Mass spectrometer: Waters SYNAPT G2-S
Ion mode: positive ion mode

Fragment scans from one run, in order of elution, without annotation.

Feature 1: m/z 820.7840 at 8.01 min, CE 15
84.080 528; 86.096 477; 120.081 380; 129.102 849; 136.074 429; 604.371 626; 648.909 379; 695.492 324; 701.568 364; 705.884 376; 710.181 356; 718.879 423; 723.383 546; 744.706 966; 745.899 457; 750.327 436; 762.982 350; 772.534 426; 773.898 414; 779.695 381; 779.847 332; 783.030 682; 784.929 334; 785.142 382; 787.422 324; 787.546 350; 795.889 402; 798.892 647; 803.758 395; 803.999 620; 805.769 999; 809.624 397; 810.228 397; 810.481 978; 810.641 400; 811.321 539

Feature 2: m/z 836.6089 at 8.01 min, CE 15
70.065 534; 84.081 544; 86.096 730; 120.080 949; 129.100 481; 136.075 584; 678.856 443; 689.697 959; 730.056 744; 743.892 452; 745.845 784; 746.221 473; 766.498 459; 769.767 587; 776.962 558; 782.111 657; 786.453 441; 789.396 408; 792.216 585; 792.795 412; 796.277 549; 798.772 564; 798.907 461; 807.548 430; 809.432 757; 817.416 535; 819.450 999; 820.946 430; 821.635 513; 821.871 647; 826.758 759; 829.001 947; 832.380 551; 833.620 735; 834.004 867; 834.512 620

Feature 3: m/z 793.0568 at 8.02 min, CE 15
70.065 464; 84.081 505; 86.097 959; 120.081 816; 129.102 999; 136.075 602; 187.071 336; 240.131 291; 613.316 669; 622.206 289; 632.405 423; 634.427 396; 657.855 308; 658.028 303; 692.788 367; 699.049 317; 702.029 320; 703.295 593; 709.402 312; 714.822 409; 717.925 441; 740.405 466; 752.534 480; 759.189 317; 762.646 503; 764.421 303; 767.473 297; 769.096 385; 769.785 351; 774.243 385; 774.966 516; 775.502 339; 781.629 562; 784.930 312; 788.164 429; 789.697 333

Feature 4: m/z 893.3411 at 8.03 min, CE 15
54.085 486; 69.083 492; 71.897 462; 71.903 454; 75.060 727; 129.102 679; 133.944 403; 691.695 430; 760.000 613; 762.972 570; 772.370 397; 783.427 400; 791.607 795; 798.141 399; 798.347 411; 799.213 404; 804.145 492; 804.713 548; 806.987 557; 814.774 555; 835.664 433; 840.859 494; 853.024 419; 854.369 697; 856.484 404; 857.109 517; 863.892 564; 866.997 999; 869.988 403; 878.331 752; 878.617 644; 878.886 440; 881.874 441; 882.552 567; 883.052 468; 891.831 483

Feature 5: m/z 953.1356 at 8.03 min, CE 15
129.101 375; 691.535 419; 733.245 318; 805.426 368; 824.483 391; 831.701 374; 854.815 674; 887.572 311; 893.931 334; 923.580 333; 926.603 697; 931.766 309; 935.990 601; 937.724 403; 941.754 314; 942.531 999; 943.476 459; 948.307 431; 948.986 355; 949.394 589; 949.691 372; 951.110 348; 951.162 327

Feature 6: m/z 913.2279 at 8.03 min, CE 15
120.081 362; 129.103 419; 136.075 461; 757.188 352; 771.100 317; 799.295 391; 799.624 329; 808.400 330; 816.373 379; 830.013 642; 837.836 333; 842.827 398; 846.490 325; 850.443 457; 854.863 484; 863.008 401; 868.738 322; 869.854 360; 871.522 328; 877.738 625; 877.972 758; 885.893 327; 890.185 482; 890.831 668; 896.658 339; 898.417 418; 899.868 441; 900.038 434; 902.921 366; 903.327 475; 906.469 505; 906.673 481; 907.201 543; 908.276 351; 909.057 331; 910.197 999

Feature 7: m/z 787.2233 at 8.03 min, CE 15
70.065 408; 84.045 436; 84.081 616; 84.084 342; 86.096 829; 110.071 999; 120.082 924; 129.102 766; 155.118 343; 667.187 345; 675.455 380; 678.782 517; 681.612 491; 698.592 607; 702.552 399; 710.124 506; 724.724 476; 726.896 515; 728.388 576; 729.740 484; 730.132 353; 738.456 408; 738.932 340; 740.393 347; 753.745 350; 757.010 524; 760.682 587; 763.479 748; 769.385 347; 769.883 467; 771.599 358; 771.696 356; 780.943 739; 782.841 524; 784.566 336; 784.982 748

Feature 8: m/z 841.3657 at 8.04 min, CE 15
84.044 432; 84.081 923; 86.096 799; 110.072 375; 120.080 785; 129.103 999; 136.076 897; 322.020 595; 715.644 609; 717.430 419; 723.677 815; 724.384 603; 729.486 428; 742.489 381; 750.501 460; 750.795 387; 764.807 380; 774.708 619; 794.280 507; 796.692 427; 796.983 626; 802.019 429; 803.516 546; 811.301 698; 814.392 473; 824.334 462; 825.236 704; 826.773 381; 828.393 432; 830.555 516; 833.571 393; 834.557 438; 839.235 691; 839.371 768; 839.666 653; 841.370 644

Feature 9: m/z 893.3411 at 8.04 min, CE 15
70.064 532; 86.096 711; 129.102 999; 136.075 518; 729.191 584; 758.475 482; 789.914 477; 794.661 533; 808.452 947; 825.227 789; 826.594 688; 829.930 506; 830.430 563; 838.731 675; 847.470 634; 853.744 490; 855.857 916; 856.491 528; 859.171 510; 859.359 515; 864.819 531; 869.478 690; 869.892 548; 874.006 694; 876.826 809; 880.435 683; 882.196 500; 885.071 538; 886.348 860; 886.459 479; 887.435 622; 888.515 586; 889.053 530; 890.279 764; 890.705 478; 891.770 573

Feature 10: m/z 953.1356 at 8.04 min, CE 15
129.103 512; 136.075 482; 714.818 483; 762.130 494; 764.068 483; 810.303 999; 846.453 684; 853.052 474; 862.394 424; 875.030 819; 892.880 533; 894.141 603; 911.250 664; 912.223 434; 916.734 428; 919.137 628; 919.874 572; 930.154 710; 934.452 611; 936.366 585; 937.296 432; 938.063 494; 938.425 520; 939.556 488; 941.981 536; 945.415 822; 945.622 457; 948.360 602; 950.361 669; 950.556 439; 951.091 679; 953.150 944

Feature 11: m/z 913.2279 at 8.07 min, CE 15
120.081 567; 129.102 426; 629.022 369; 750.939 773; 756.840 484; 793.532 723; 794.258 721; 797.254 711; 810.066 362; 818.443 356; 818.473 963; 827.684 912; 840.499 382; 857.924 447; 861.147 372; 870.672 612; 872.711 508; 873.712 407; 874.472 445; 882.442 890; 885.480 370; 885.867 385; 893.314 406; 893.734 433; 895.462 373; 897.294 599; 897.924 448; 898.455 553; 899.824 843; 901.002 722; 904.996 395; 910.525 885; 911.288 999; 911.414 782; 911.612 362; 911.713 428

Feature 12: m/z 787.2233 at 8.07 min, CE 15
70.065 642; 84.045 422; 84.081 958; 86.097 964; 110.070 463; 120.081 999; 129.103 696; 136.076 779; 606.575 414; 622.434 422; 624.043 458; 648.701 375; 658.841 388; 662.172 488; 678.749 380; 683.357 948; 689.386 460; 693.597 363; 695.851 841; 697.868 653; 710.896 373; 712.800 410; 720.379 460; 752.617 795; 757.910 498; 759.513 373; 764.374 592; 773.932 675; 775.083 360; 776.168 388; 776.734 406; 778.926 582; 784.432 356; 785.083 851; 785.313 655; 785.430 946

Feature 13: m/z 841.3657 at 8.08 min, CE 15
84.081 441; 86.096 752; 120.081 736; 129.102 708; 136.076 321; 658.356 348; 679.987 313; 694.255 302; 699.752 353; 717.430 464; 731.366 826; 755.020 391; 762.495 921; 763.102 324; 771.177 395; 778.093 999; 783.332 332; 785.816 331; 786.931 330; 787.433 354; 804.257 361; 806.557 338; 807.548 388; 808.241 478; 813.914 370; 814.813 394; 815.822 404; 819.211 386; 825.220 416; 830.411 322; 836.723 586; 837.673 317; 838.131 385; 838.376 352; 839.257 302; 839.331 653

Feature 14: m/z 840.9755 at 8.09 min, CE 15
96.131 280; 102.093 531; 109.929 277; 120.080 321; 128.024 290; 129.102 498; 136.075 316; 178.232 302; 429.248 493; 748.704 348; 754.840 596; 761.385 449; 769.185 444; 769.451 470; 775.787 324; 777.296 500; 793.090 364; 797.805 481; 798.188 294; 798.248 391; 798.782 451; 806.318 297; 807.256 666; 809.452 435; 812.122 571; 816.704 394; 822.274 619; 824.144 334; 830.611 319; 830.868 303; 831.584 999; 832.192 383; 834.675 327; 836.340 444; 838.508 300; 839.191 425

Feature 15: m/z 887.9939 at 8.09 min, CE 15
84.081 357; 86.096 327; 120.080 355; 129.102 491; 136.075 323; 745.471 322; 758.488 333; 768.742 422; 796.420 442; 801.045 499; 802.711 633; 819.718 338; 826.159 328; 827.046 393; 830.100 463; 836.581 352; 842.381 317; 845.177 402; 854.874 427; 855.349 478; 862.449 315; 863.623 324; 868.059 314; 868.751 329; 871.117 504; 873.027 439; 874.038 438; 874.920 479; 878.473 366; 880.496 999; 880.894 317; 883.977 352; 885.694 374; 886.112 582; 886.311 342; 886.452 714

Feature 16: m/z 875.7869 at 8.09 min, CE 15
84.081 416; 86.096 548; 120.080 579; 129.102 619; 136.075 389; 600.327 432; 664.642 399; 728.813 515; 730.280 437; 744.755 447; 769.767 484; 783.119 480; 818.362 614; 822.937 999; 823.796 544; 828.821 472; 846.223 407; 847.175 694; 850.607 413; 853.086 861; 853.940 472; 854.502 511; 858.032 506; 858.577 503; 859.931 480; 860.891 564; 862.087 803; 864.652 593; 867.444 613; 868.596 397; 868.692 367; 870.433 375; 870.554 396; 872.322 435; 872.836 386; 873.438 625

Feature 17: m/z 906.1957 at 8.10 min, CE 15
84.081 395; 86.096 405; 120.081 371; 129.101 589; 136.075 363; 256.079 452; 707.534 366; 740.397 530; 751.102 365; 779.548 479; 800.925 345; 811.547 383; 814.014 561; 817.422 371; 830.047 742; 830.201 443; 841.703 398; 842.446 408; 842.601 337; 846.281 460; 855.716 345; 859.162 624; 859.903 344; 861.690 372; 861.896 355; 870.028 689; 870.111 479; 872.717 558; 878.777 347; 887.450 357; 891.540 361; 891.908 643; 893.582 462; 896.845 438; 899.022 879; 904.379 999

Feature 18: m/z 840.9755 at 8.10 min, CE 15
70.065 392; 84.081 875; 86.097 582; 120.080 741; 129.102 999; 136.076 382; 675.038 378; 711.216 514; 718.477 426; 749.760 380; 755.644 784; 760.413 649; 784.064 385; 788.292 476; 801.066 481; 804.287 404; 808.844 368; 810.392 463; 811.367 484; 813.290 427; 820.500 660; 821.259 406; 822.185 492; 822.601 699; 823.432 468; 827.951 412; 828.168 493; 830.445 414; 831.945 580; 832.643 493; 834.105 498; 834.464 642; 837.135 615; 838.131 411; 839.371 723; 839.455 485

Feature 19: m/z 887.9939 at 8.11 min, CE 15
86.097 611; 120.082 642; 129.102 999; 136.076 448; 700.175 495; 720.223 528; 737.919 470; 748.103 459; 750.167 461; 750.766 606; 760.475 490; 764.365 506; 769.706 448; 786.766 670; 810.806 617; 823.131 744; 831.215 775; 836.517 618; 840.882 503; 841.829 456; 852.777 572; 854.336 437; 861.826 998; 866.198 614; 872.984 447; 873.692 421; 873.861 575; 874.428 404; 878.253 470; 881.559 639; 882.303 414; 883.218 827; 883.656 591; 885.515 502; 886.248 508; 887.981 575

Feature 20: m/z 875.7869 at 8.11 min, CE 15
84.081 626; 86.096 462; 120.080 565; 129.103 582; 685.231 405; 718.227 412; 729.248 642; 744.645 555; 758.891 419; 766.163 398; 775.940 990; 776.579 467; 781.087 743; 786.612 579; 788.446 611; 790.141 398; 794.663 406; 799.853 450; 818.712 489; 819.724 444; 823.439 578; 826.785 428; 833.491 508; 835.171 677; 836.237 633; 845.810 968; 845.975 682; 846.757 999; 848.508 768; 849.690 766; 852.338 689; 855.680 560; 866.893 475; 869.232 397; 869.875 463; 871.860 634

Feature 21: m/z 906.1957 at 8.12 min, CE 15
120.080 560; 712.005 453; 716.646 605; 753.961 999; 762.896 539; 770.533 557; 778.737 533; 786.850 628; 802.574 437; 812.591 650; 826.986 430; 831.417 477; 837.155 792; 839.266 539; 840.775 593; 849.169 510; 853.641 489; 857.857 617; 865.537 589; 865.751 517; 874.132 725; 874.251 524; 876.015 516; 878.168 700; 879.242 560; 882.098 483; 882.936 517; 886.641 759; 887.945 435; 889.347 557; 890.464 483; 892.273 512; 901.384 501; 901.767 498; 904.191 884; 904.617 440

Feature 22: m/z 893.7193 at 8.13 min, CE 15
54.918 626; 67.056 678; 69.094 686; 72.937 677; 79.023 674; 95.029 670; 120.909 636; 137.906 726; 377.402 715; 692.250 670; 758.673 668; 769.266 580; 775.871 994; 780.851 922; 786.721 709; 800.978 913; 802.549 772; 815.738 661; 816.834 611; 822.097 672; 832.964 608; 833.404 772; 834.382 567; 839.190 999; 852.488 832; 856.630 700; 871.844 697; 872.104 548; 872.648 568; 874.681 773; 877.577 841; 884.911 957; 887.525 598; 888.570 659; 891.038 572; 891.321 546

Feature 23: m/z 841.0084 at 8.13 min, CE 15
70.065 422; 84.044 446; 84.081 706; 86.096 593; 120.080 827; 127.872 500; 129.102 999; 136.075 369; 231.890 830; 714.964 396; 759.458 496; 761.738 331; 765.846 379; 779.417 310; 795.477 341; 797.802 310; 798.884 380; 799.542 329; 800.134 436; 809.245 621; 810.239 322; 810.818 373; 811.960 498; 811.987 425; 814.436 539; 821.185 319; 824.432 362; 825.252 559; 827.508 341; 828.582 587; 830.962 395; 831.852 327; 832.024 398; 835.865 329; 838.053 373; 838.199 310

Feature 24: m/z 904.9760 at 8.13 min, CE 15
84.081 361; 86.096 359; 129.103 500; 136.076 478; 702.091 482; 704.375 356; 717.993 999; 733.304 331; 760.387 380; 766.453 381; 792.385 341; 799.552 405; 802.484 482; 802.742 372; 822.875 298; 823.620 392; 825.899 365; 828.150 321; 851.052 381; 852.654 323; 864.376 298; 866.021 587; 869.730 757; 875.968 587; 877.603 391; 881.509 456; 883.072 343; 884.651 485; 887.272 365; 889.884 349; 892.440 304; 894.474 366; 896.999 418; 900.409 300; 901.082 354; 903.413 351

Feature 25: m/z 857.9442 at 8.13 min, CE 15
70.065 545; 84.081 478; 86.096 656; 120.081 825; 129.102 884; 136.076 882; 715.794 517; 754.886 507; 769.409 592; 780.030 802; 783.527 450; 783.719 585; 794.734 999; 797.890 508; 798.208 587; 802.619 624; 810.899 612; 814.925 567; 816.169 581; 817.213 633; 818.749 476; 818.833 567; 828.185 458; 832.490 841; 833.404 658; 838.500 469; 841.423 619; 843.536 487; 846.715 450; 848.016 574; 848.426 450; 849.073 722; 852.937 472; 853.341 739; 855.454 547; 856.441 476

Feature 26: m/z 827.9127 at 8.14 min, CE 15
72.083 320; 84.081 496; 86.096 727; 110.071 507; 120.080 697; 129.101 675; 136.075 469; 294.028 314; 608.291 579; 715.013 328; 725.754 303; 733.149 357; 742.233 361; 752.827 331; 754.700 392; 757.871 310; 762.577 999; 775.733 543; 776.509 343; 782.432 414; 792.418 321; 794.823 735; 794.855 287; 803.826 350; 804.422 320; 807.581 473; 808.382 348; 808.725 411; 808.810 298; 813.964 319; 814.089 331; 816.136 361; 817.078 400; 817.894 401; 825.736 341; 826.264 294

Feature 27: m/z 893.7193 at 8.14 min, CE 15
84.082 535; 86.096 893; 120.081 951; 129.103 721; 136.074 455; 681.959 383; 689.207 999; 705.785 467; 760.259 452; 788.000 569; 790.412 666; 822.665 428; 828.478 851; 842.133 402; 845.739 596; 846.464 363; 848.080 393; 848.176 642; 863.062 529; 870.274 410; 872.041 957; 872.365 537; 872.873 520; 874.892 484; 875.609 475; 882.150 401; 882.448 378; 885.597 739; 887.470 820; 887.536 494; 890.346 652; 890.883 439; 890.970 618; 891.388 925; 891.606 844; 891.839 496

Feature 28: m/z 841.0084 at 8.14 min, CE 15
70.065 354; 84.081 473; 86.096 755; 110.071 552; 120.080 330; 129.102 999; 136.076 472; 226.118 359; 634.945 443; 690.856 650; 717.424 332; 717.927 357; 718.318 456; 742.280 348; 775.631 334; 781.110 339; 797.309 408; 797.631 330; 798.087 784; 805.016 956; 809.155 415; 817.976 584; 819.385 555; 828.068 391; 829.039 708; 829.069 355; 829.586 462; 830.182 444; 837.647 563; 838.318 364; 838.435 637; 838.534 396; 838.665 349; 838.702 550; 839.206 420; 839.440 605

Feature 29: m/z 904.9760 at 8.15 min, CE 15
86.096 457; 120.079 574; 129.102 621; 136.074 434; 183.149 377; 731.115 419; 748.436 380; 766.378 514; 772.121 923; 773.531 451; 812.926 491; 823.866 366; 831.786 408; 840.979 590; 846.605 500; 855.318 382; 855.448 394; 860.602 424; 863.180 506; 869.444 401; 873.701 400; 875.994 390; 877.028 517; 889.364 517; 890.402 565; 893.413 447; 895.238 693; 896.811 396; 899.166 451; 899.200 880; 900.990 746; 901.082 999; 901.962 649; 902.307 547; 902.352 648; 903.215 434

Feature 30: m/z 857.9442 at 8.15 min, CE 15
70.065 585; 84.081 478; 86.096 406; 120.080 649; 129.102 521; 136.076 967; 159.092 428; 662.088 415; 716.360 415; 717.045 382; 742.069 678; 753.359 366; 768.748 409; 775.976 575; 779.267 566; 780.430 385; 791.364 430; 794.394 403; 799.191 508; 800.329 371; 815.424 557; 828.709 389; 830.648 500; 831.398 447; 832.370 552; 834.293 999; 837.423 458; 837.854 449; 846.903 514; 848.564 566; 850.420 612; 850.956 521; 851.196 500; 852.205 488; 852.476 446; 854.746 459

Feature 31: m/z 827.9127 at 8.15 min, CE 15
84.080 740; 110.070 404; 120.081 464; 129.102 999; 136.075 696; 610.777 455; 654.338 422; 677.678 613; 687.826 410; 695.254 421; 712.933 413; 717.900 523; 720.769 769; 742.083 376; 752.082 397; 758.910 424; 763.292 519; 782.595 469; 789.576 600; 791.319 784; 798.020 460; 800.113 365; 800.463 444; 803.469 482; 804.068 641; 805.860 619; 813.409 367; 814.638 448; 817.629 771; 817.689 649; 817.956 365; 818.429 620; 820.342 385; 822.824 448; 825.243 606; 827.904 638

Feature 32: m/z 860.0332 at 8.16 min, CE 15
50.068 473; 83.104 428; 84.078 485; 87.047 389; 88.125 687; 110.931 705; 111.091 673; 129.103 488; 135.901 479; 303.148 441; 364.682 438; 674.771 441; 726.293 450; 734.281 621; 744.506 587; 753.031 369; 758.802 452; 770.808 786; 771.132 629; 772.662 427; 784.468 807; 792.569 488; 796.944 386; 810.082 659; 810.427 384; 815.434 475; 816.498 679; 817.942 415; 823.096 999; 827.264 399; 829.775 395; 830.946 437; 837.258 408; 838.805 637; 848.335 848; 849.787 431

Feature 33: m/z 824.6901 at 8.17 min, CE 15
70.065 477; 84.045 479; 84.081 707; 86.097 744; 110.071 601; 120.081 873; 129.102 486; 136.075 746; 646.025 344; 724.263 539; 738.445 328; 755.139 999; 758.951 354; 775.736 366; 777.295 989; 787.393 341; 787.689 625; 789.437 328; 790.679 447; 794.731 338; 795.470 617; 799.903 360; 801.015 382; 805.231 714; 805.422 325; 805.781 355; 811.937 634; 812.394 380; 812.811 338; 813.266 466; 813.578 626; 814.818 361; 815.041 395; 820.498 350; 821.502 368; 822.737 333

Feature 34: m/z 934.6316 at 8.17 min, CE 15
120.080 254; 712.914 210; 749.417 263; 759.934 243; 778.387 287; 795.632 220; 799.681 289; 817.588 429; 825.405 280; 831.542 289; 843.177 306; 851.493 228; 857.035 499; 857.975 497; 860.230 230; 872.094 239; 878.033 210; 880.835 382; 883.371 243; 884.599 217; 896.855 274; 897.674 219; 914.093 221; 915.470 254; 921.635 320; 923.971 376; 924.184 436; 924.664 274; 925.134 213; 925.445 223; 928.017 424; 929.598 356; 929.761 244; 931.827 679; 932.515 999; 932.826 223

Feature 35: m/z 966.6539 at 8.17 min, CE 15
129.101 518; 709.675 508; 756.298 504; 767.295 694; 826.385 867; 849.005 490; 891.493 948; 892.146 850; 909.184 493; 910.057 600; 915.011 998; 915.360 558; 915.397 481; 917.814 780; 921.514 518; 925.103 568; 930.807 660; 934.059 531; 936.515 588; 936.834 699; 940.655 498; 944.487 515; 947.286 650; 952.041 573; 952.124 896; 953.278 516; 954.175 581; 957.479 999; 957.793 532; 960.307 478; 962.479 511; 962.581 708; 963.195 655; 963.484 554; 964.304 498; 964.808 651

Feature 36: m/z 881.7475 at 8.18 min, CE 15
86.097 400; 120.081 779; 129.102 527; 619.118 408; 764.932 435; 767.646 483; 773.045 999; 774.049 721; 783.341 411; 786.772 414; 788.654 610; 794.564 726; 798.973 613; 800.595 696; 805.159 597; 806.710 467; 808.971 470; 809.811 399; 811.643 504; 815.980 403; 820.694 522; 833.656 426; 833.845 495; 840.941 895; 841.965 536; 844.635 726; 847.279 650; 847.515 468; 853.054 411; 853.604 509; 855.058 969; 855.224 575; 867.514 458; 877.968 423; 878.363 490; 879.750 431

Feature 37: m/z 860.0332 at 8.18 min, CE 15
84.081 482; 86.096 702; 120.080 583; 129.102 825; 136.075 508; 303.183 737; 653.113 651; 710.293 451; 734.142 430; 734.589 599; 750.978 440; 766.126 486; 768.074 486; 789.109 555; 792.045 669; 792.170 515; 798.743 492; 799.019 537; 804.474 539; 810.732 912; 815.331 487; 815.612 777; 816.683 640; 823.023 448; 832.735 461; 837.116 539; 839.194 669; 839.801 519; 842.798 615; 849.869 519; 853.809 755; 855.949 581; 856.952 499; 856.982 999; 857.382 899; 858.016 509

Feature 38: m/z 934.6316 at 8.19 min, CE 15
84.080 394; 86.097 461; 120.080 368; 129.102 539; 696.383 418; 727.909 369; 762.510 562; 775.601 567; 785.927 420; 798.173 447; 808.329 538; 822.283 383; 849.520 652; 849.959 466; 852.976 679; 862.661 500; 878.786 377; 885.594 391; 887.817 478; 888.464 410; 890.259 595; 892.309 999; 894.819 458; 896.156 418; 899.625 495; 900.145 493; 900.446 429; 909.490 699; 912.411 466; 917.433 514; 917.751 811; 919.532 459; 923.640 558; 923.845 534; 927.352 384; 927.463 397

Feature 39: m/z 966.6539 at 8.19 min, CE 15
129.102 620; 688.761 582; 825.821 331; 832.953 360; 865.903 389; 870.533 470; 886.021 596; 886.326 859; 888.258 356; 900.161 528; 911.128 668; 916.112 332; 918.638 438; 920.865 335; 923.349 362; 927.024 532; 931.672 369; 935.664 349; 937.896 388; 937.983 405; 941.538 313; 944.679 569; 944.890 469; 945.320 336; 946.634 329; 956.849 405; 960.096 389; 961.923 442; 963.043 330; 963.141 306; 963.958 430; 964.233 347; 964.627 999; 964.918 521; 965.039 489; 965.129 736

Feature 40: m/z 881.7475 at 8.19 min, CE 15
86.097 434; 120.080 364; 129.103 372; 136.075 461; 712.205 341; 720.457 371; 724.049 554; 725.742 313; 729.220 511; 732.473 500; 755.737 330; 760.020 395; 778.851 327; 786.492 315; 799.306 480; 806.363 417; 810.709 588; 813.724 341; 834.849 541; 838.493 404; 840.367 489; 845.255 580; 848.082 311; 849.282 527; 854.713 382; 858.888 313; 862.859 463; 863.503 479; 864.816 322; 866.214 999; 868.490 333; 873.572 534; 878.707 309; 879.443 689; 879.886 480; 880.178 459
